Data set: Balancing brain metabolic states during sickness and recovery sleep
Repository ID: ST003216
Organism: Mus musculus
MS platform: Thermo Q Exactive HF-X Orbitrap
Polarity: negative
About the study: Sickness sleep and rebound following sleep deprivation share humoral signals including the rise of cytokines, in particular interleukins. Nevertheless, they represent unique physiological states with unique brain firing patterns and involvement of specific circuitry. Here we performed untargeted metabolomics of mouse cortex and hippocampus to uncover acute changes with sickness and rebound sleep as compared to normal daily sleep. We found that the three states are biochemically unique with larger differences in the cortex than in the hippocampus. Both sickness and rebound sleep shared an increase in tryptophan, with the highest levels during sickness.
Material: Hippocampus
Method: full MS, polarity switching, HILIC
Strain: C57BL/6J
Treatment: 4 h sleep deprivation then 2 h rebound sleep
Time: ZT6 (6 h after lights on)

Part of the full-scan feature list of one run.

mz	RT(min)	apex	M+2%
138.9354	10.90	2.5e6	-
205.9384	10.90	1.6e6	-
248.8867	10.90	9.1e5	-
80.9632	10.90	8.3e5	-
155.9382	10.90	4.4e5	-
350.9075	10.92	3.5e6	-
528.8887	10.92	3.1e6	-
86.9810	10.92	2.6e6	-
174.9139	10.92	2.3e6	-
350.8662	10.92	2.2e6	-
174.9663	10.92	1.7e6	-
305.0684	10.92	1.5e6	-
78.9646	10.92	8.8e5	-
156.9532	10.92	8.5e5	-
156.9100	10.92	6.6e5	-
304.2785	10.92	4.3e5	-
215.9372	10.94	1.3e6	-
550.8422	10.94	9.9e5	-
158.1265	10.94	7.0e5	-
94.9980	10.94	4.6e5	-
549.8549	10.94	4.2e5	-
156.9620	10.96	3.2e6	-
156.9426	10.96	3.1e6	-
174.9448	10.96	2.2e6	-
275.8818	10.96	6.4e5	-
350.9102	10.98	2.6e6	-
174.9991	10.98	2.0e6	-
611.1445	10.98	8.1e5	-
286.8965	10.98	6.1e5	-
156.9821	10.98	4.9e5	-
174.9695	11.00	2.6e6	-
966.7960	11.00	2.2e6	-
174.9155	11.00	1.6e6	-
156.9569	11.00	6.8e5	-
174.2845	11.01	1.4e6	-
175.6323	11.01	1.2e6	-
205.0350	11.01	4.7e5	-
116.0796	11.01	4.6e5	-
157.0867	11.01	4.6e5	-
790.8315	11.03	2.1e6	-
86.9809	11.03	1.2e6	-
174.9858	11.03	4.2e5	-
115.0035	11.03	3.7e5	-
135.9449	11.05	4.8e5	-
96.9599	11.07	3.7e6	-
84.0090	11.07	1.8e6	-
173.0092	11.09	2.5e6	-
88.9879	11.09	2.1e6	-
129.0192	11.09	1.1e6	-
235.1701	11.09	7.2e5	-
143.1075	11.11	3.5e6	-
151.0399	11.11	8.5e5	-
703.8519	11.11	3.9e5	-
704.8533	11.11	3.5e5	-
791.8341	11.13	3.4e5	-
121.0293	11.14	4.4e6	-
101.0606	11.14	4.1e6	-
526.8931	11.14	3.9e5	-
174.9293	11.14	3.9e5	-
314.9345	11.16	4.1e5	-
273.9233	11.16	3.7e5	-
174.9992	11.18	8.3e5	-
234.9356	11.18	7.2e5	-
342.9387	11.18	6.4e5	-
254.9133	11.18	3.6e5	-
174.9384	11.20	4.4e6	-
96.9695	11.20	3.6e6	-
448.8879	11.20	2.9e6	-
196.9233	11.20	5.9e5	-
68.2318	11.20	4.8e5	-
171.1027	11.20	3.8e5	-
169.0868	11.20	3.4e5	-
98.9558	11.22	7.5e5	-
482.9607	11.22	5.3e5	-
68.2324	11.22	3.5e5	-
121.0293	11.24	3.8e6	-
156.9422	11.24	1.4e6	-
73.0294	11.26	2.1e6	-
174.9760	11.27	3.5e6	-
87.0450	11.27	3.2e6	-
191.0195	11.27	2.2e6	-
275.0172	11.27	8.9e5	-
450.9812	11.27	5.7e5	-
101.0606	11.29	4.3e6	-
143.1075	11.29	3.3e6	-
442.0167	11.31	3.3e6	-
156.9429	11.33	1.3e6	-
192.0229	11.35	2.9e6	-
111.0086	11.37	3.2e6	-
101.0606	11.39	4.1e6	-
191.0138	11.39	5.8e5	-
191.0252	11.40	6.0e5	-
86.9812	11.40	5.3e5	-
121.0293	11.44	4.2e6	-
138.0195	11.44	4.1e6	-
366.9833	11.44	1.8e6	-
85.0294	11.44	8.1e5	-
87.0086	11.44	7.3e5	-
173.0091	11.44	5.2e5	-
95.0061	11.44	3.4e5	-
129.0191	11.46	7.8e5	-
234.9357	11.46	7.5e5	-
216.9251	11.46	6.5e5	-
80.9746	11.46	5.5e5	-
604.0702	11.46	5.3e5	-
147.0297	11.46	4.8e5	-
174.9610	11.48	3.9e6	-
168.9906	11.48	3.5e6	-
219.1752	11.48	3.5e6	-
129.0919	11.48	2.5e6	-
174.9635	11.48	1.7e6	-
156.9499	11.48	1.0e6	-
191.0249	11.48	8.6e5	-
190.9979	11.50	6.4e5	-
879.8158	11.50	3.4e5	-
350.9330	11.52	6.6e5	-
350.9036	11.52	3.3e5	-
174.9754	11.53	2.6e6	-
352.8995	11.53	8.6e5	-
528.8637	11.53	4.4e5	-
115.0763	11.55	4.5e6	-
514.9524	11.55	3.5e6	-
690.9171	11.55	8.8e5	-
305.8752	11.55	7.6e5	-
259.0222	11.55	4.1e5	-
217.8931	11.55	3.7e5	-
86.9812	11.55	3.4e5	-
169.4922	11.57	6.1e5	-
205.0351	11.59	2.8e6	-
394.8368	11.59	4.1e5	-
326.8451	11.59	3.5e5	-
314.8994	11.61	3.7e6	-
87.0450	11.61	3.2e6	-
138.0195	11.65	3.6e6	-
143.1076	11.67	3.2e6	-
122.0327	11.67	3.8e5	-
174.9759	11.68	2.1e6	-
264.9518	11.68	7.6e5	-
174.9529	11.70	3.3e6	-
174.9377	11.70	2.4e6	-
254.9229	11.70	4.0e5	-
638.0311	11.70	3.4e5	-
91.0221	11.72	4.5e6	-
368.9991	11.72	6.4e5	-
156.9494	11.72	6.0e5	-
176.9356	11.74	2.4e6	-
230.5296	11.74	2.0e6	-
462.0667	11.74	1.2e6	-
156.9310	11.74	4.9e5	-
143.0712	11.74	3.7e5	-
135.9449	11.76	3.9e5	-
121.0293	11.78	4.4e6	-
214.9365	11.78	3.2e6	-
166.9935	11.78	1.2e6	-
101.0606	11.80	4.5e6	-
138.0195	11.80	3.9e6	-
73.0294	11.80	2.2e6	-
354.8791	11.80	5.7e5	-
278.8713	11.80	4.0e5	-
157.1232	11.81	4.4e6	-
93.0344	11.81	4.0e6	-
129.0919	11.81	2.5e6	-
432.8658	11.81	1.4e6	-
350.9084	11.81	7.2e5	-
454.8354	11.81	3.4e5	-
296.8819	11.83	8.2e5	-
332.9099	11.85	1.4e6	-
350.9088	11.85	7.0e5	-
156.9298	11.85	6.4e5	-
147.9373	11.85	3.7e5	-
350.8673	11.85	3.4e5	-
93.0344	11.87	4.1e6	-
143.1075	11.87	3.4e6	-
88.0403	11.91	4.3e5	-
115.0399	11.93	9.7e5	-
174.9628	11.93	8.7e5	-
350.9738	11.93	3.5e5	-
157.1231	11.95	4.6e6	-
272.9239	11.95	4.2e6	-
96.9694	11.95	3.2e6	-
174.9749	11.95	2.1e6	-
174.9397	11.95	6.6e5	-
521.9832	11.95	6.3e5	-
176.9605	11.96	4.2e6	-
138.0194	11.96	4.1e6	-
87.0450	11.96	3.5e6	-
143.1075	11.96	3.1e6	-
129.0919	11.96	2.5e6	-
171.1389	11.96	1.7e6	-
579.0269	11.96	8.3e5	-
174.9698	11.96	6.1e5	-
93.0344	11.98	4.0e6	-
96.9599	11.98	1.0e6	-
129.0191	11.98	9.7e5	-
338.9884	12.00	1.8e6	-
174.9610	12.02	2.2e6	-
174.9526	12.02	1.8e6	-
168.9907	12.02	9.4e5	-
156.9496	12.02	6.4e5	-
350.9331	12.02	5.6e5	-
85.0294	12.02	5.5e5	-
514.9524	12.02	4.8e5	-
214.9365	12.04	3.3e6	-
174.9380	12.04	2.2e6	-
177.9256	12.04	3.3e5	-
96.9695	12.08	3.3e6	-
237.0073	12.08	5.5e5	-
174.9357	12.08	4.0e5	-
129.0919	12.09	2.6e6	-
334.8892	12.09	4.7e5	-
138.0195	12.11	3.6e6	-
174.9393	12.11	9.1e5	-
174.9635	12.11	8.8e5	-
156.9506	12.11	6.4e5	-
93.0344	12.15	4.0e6	-
219.1752	12.15	3.0e6	-
156.9419	12.15	5.8e5	-
156.9618	12.15	5.3e5	-
157.1232	12.17	4.1e6	-
89.0243	12.17	1.2e6	-
236.9122	12.21	8.7e5	-
156.9296	12.21	5.2e5	-
84.0090	12.23	1.5e6	-
96.9695	12.24	2.9e6	-
174.9378	12.24	1.6e6	-
101.0606	12.26	4.2e6	-
138.0195	12.26	4.0e6	-
129.0919	12.26	2.5e6	-
219.1752	12.28	3.4e6	-
256.8712	12.28	6.8e5	-
121.0293	12.32	4.5e6	-
176.9605	12.32	3.6e6	-
96.9695	12.32	3.0e6	-
174.9754	12.32	1.7e6	-
275.8817	12.32	1.4e6	-
272.8873	12.32	7.0e5	-
890.7861	12.32	4.5e5	-
276.8800	12.32	3.5e5	-
84.0090	12.34	1.9e6	-
350.9101	12.34	5.4e5	-
174.9748	12.38	1.6e6	-
157.1232	12.41	4.5e6	-
115.0763	12.43	4.7e6	-
336.8684	12.43	2.3e6	-
84.0090	12.43	2.0e6	-
174.9653	12.43	5.2e5	-
174.9466	12.43	3.8e5	-
174.9683	12.43	3.4e5	-
121.0293	12.45	4.2e6	-
143.1075	12.45	3.4e6	-
174.9610	12.45	1.7e6	-
358.8377	12.45	6.8e5	-
176.9605	12.47	3.2e6	-
178.9150	12.47	9.7e5	-
512.8321	12.47	7.6e5	-
138.0194	12.49	3.8e6	-
214.9365	12.51	2.6e6	-
101.0606	12.52	4.4e6	-
87.0450	12.52	3.5e6	-
156.9497	12.52	4.9e5	-
174.9696	12.52	3.8e5	-
801.8209	12.52	3.5e5	-
121.0293	12.54	4.0e6	-
724.8172	12.54	3.7e5	-
350.9099	12.56	5.3e5	-
350.9331	12.56	4.6e5	-
101.0606	12.58	4.2e6	-
96.9695	12.60	2.7e6	-
174.9380	12.60	1.6e6	-
234.9356	12.62	6.5e5	-
129.0556	12.62	5.1e5	-
121.0293	12.64	4.1e6	-
129.0919	12.64	2.5e6	-
101.0606	12.66	3.9e6	-
87.0450	12.66	3.4e6	-
138.0195	12.67	3.6e6	-
89.0243	12.67	1.3e6	-
196.8946	12.67	4.7e5	-
219.1752	12.69	3.1e6	-
214.9365	12.69	2.3e6	-
496.0261	12.69	1.6e6	-
320.0620	12.69	1.4e6	-
302.0515	12.69	5.5e5	-
156.9622	12.69	4.4e5	-
176.9606	12.71	2.8e6	-
84.0090	12.71	1.7e6	-
174.9395	12.75	8.9e5	-
121.0293	12.77	3.9e6	-
96.9694	12.77	2.7e6	-
129.0919	12.77	2.4e6	-
138.0195	12.79	3.6e6	-
174.9753	12.79	1.4e6	-
174.9361	12.79	4.4e5	-
121.0293	12.80	4.3e6	-
101.0606	12.80	4.1e6	-
143.1076	12.80	3.2e6	-
237.9075	12.80	7.1e5	-
214.9365	12.82	2.3e6	-
138.0195	12.84	3.7e6	-
176.9606	12.86	2.8e6	-
112.0515	12.86	1.6e6	-
89.0243	12.86	1.1e6	-
218.8984	12.86	3.8e5	-
84.0090	12.90	1.9e6	-
174.9525	12.90	1.6e6	-
101.0606	12.92	4.4e6	-
121.0293	12.92	4.2e6	-
93.0344	12.92	3.9e6	-
73.0294	12.94	2.1e6	-
96.9695	12.95	2.8e6	-
129.0919	12.97	2.4e6	-
288.9010	12.97	4.2e5	-
112.9371	12.99	1.2e6	-
88.0403	13.01	4.1e5	-
94.9902	13.03	4.1e6	-
96.9695	13.05	2.8e6	-
84.0090	13.05	1.6e6	-
350.9331	13.07	4.4e5	-
317.8737	13.09	1.2e6	-
196.9759	13.10	3.6e5	-
84.0090	13.12	1.7e6	-
174.9735	13.12	6.1e5	-
726.7945	13.16	2.4e6	-
174.9377	13.16	1.4e6	-
889.8031	13.18	3.6e5	-
94.9902	13.20	4.6e6	-
176.9606	13.20	2.6e6	-
902.7579	13.20	3.4e5	-
166.9935	13.24	1.1e6	-
112.0515	13.25	1.5e6	-
93.0345	13.27	4.1e6	-
101.0606	13.27	3.9e6	-
156.9615	13.27	4.4e5	-
138.0194	13.29	3.1e6	-
129.0920	13.29	2.5e6	-
174.9520	13.31	1.7e6	-
174.9758	13.33	1.2e6	-
121.0294	13.37	4.3e6	-
143.0712	13.37	3.5e5	-
101.0607	13.38	4.4e6	-
94.9902	13.38	4.1e6	-
89.0243	13.38	1.1e6	-
397.8398	13.40	3.3e5	-
219.1753	13.42	3.4e6	-
87.0450	13.42	3.3e6	-
96.9695	13.42	2.6e6	-
129.0920	13.42	2.3e6	-
156.9301	13.44	4.3e5	-
156.9497	13.44	3.9e5	-
165.0191	13.44	3.7e5	-
121.0294	13.50	4.0e6	-
87.0450	13.50	3.2e6	-
174.9610	13.50	1.6e6	-
145.0981	13.50	6.0e5	-
84.0090	13.52	1.9e6	-
143.1076	13.55	3.3e6	-
174.9748	13.57	1.3e6	-
166.9935	13.57	1.1e6	-
156.9616	13.57	4.0e5	-
174.9441	13.57	3.3e5	-
94.9902	13.59	4.1e6	-
174.9520	13.59	1.5e6	-
174.9524	13.59	1.3e6	-
118.9419	13.59	6.4e5	-
157.1232	13.61	4.2e6	-
219.1753	13.61	3.2e6	-
214.9365	13.61	1.9e6	-
129.0920	13.63	2.5e6	-
89.0243	13.63	9.8e5	-
176.9606	13.65	2.2e6	-
174.9761	13.65	1.0e6	-
174.9383	13.67	1.0e6	-
174.9635	13.68	4.5e5	-
96.9695	13.70	2.5e6	-
174.9372	13.70	1.1e6	-
157.1232	13.72	4.2e6	-
73.0294	13.72	2.0e6	-
414.8554	13.72	1.2e6	-
116.9284	13.72	7.5e5	-
478.7906	13.72	6.0e5	-
512.8322	13.74	7.7e5	-
238.8987	13.74	6.4e5	-
238.9205	13.74	4.5e5	-
94.9903	13.76	3.6e6	-
101.0607	13.78	4.1e6	-
87.0450	13.78	3.1e6	-
174.9746	13.78	1.1e6	-
398.8240	13.80	3.7e6	-
198.9084	13.80	9.0e5	-
143.1075	13.82	3.3e6	-
670.7864	13.83	1.2e6	-
516.8033	13.83	3.3e5	-
494.8218	13.85	2.1e6	-
156.9615	13.85	3.6e5	-
132.2698	13.85	3.3e5	-
84.0090	13.87	1.5e6	-
174.9754	13.87	1.1e6	-
157.1231	13.89	4.0e6	-
219.1752	13.89	3.2e6	-
176.9608	13.89	2.0e6	-
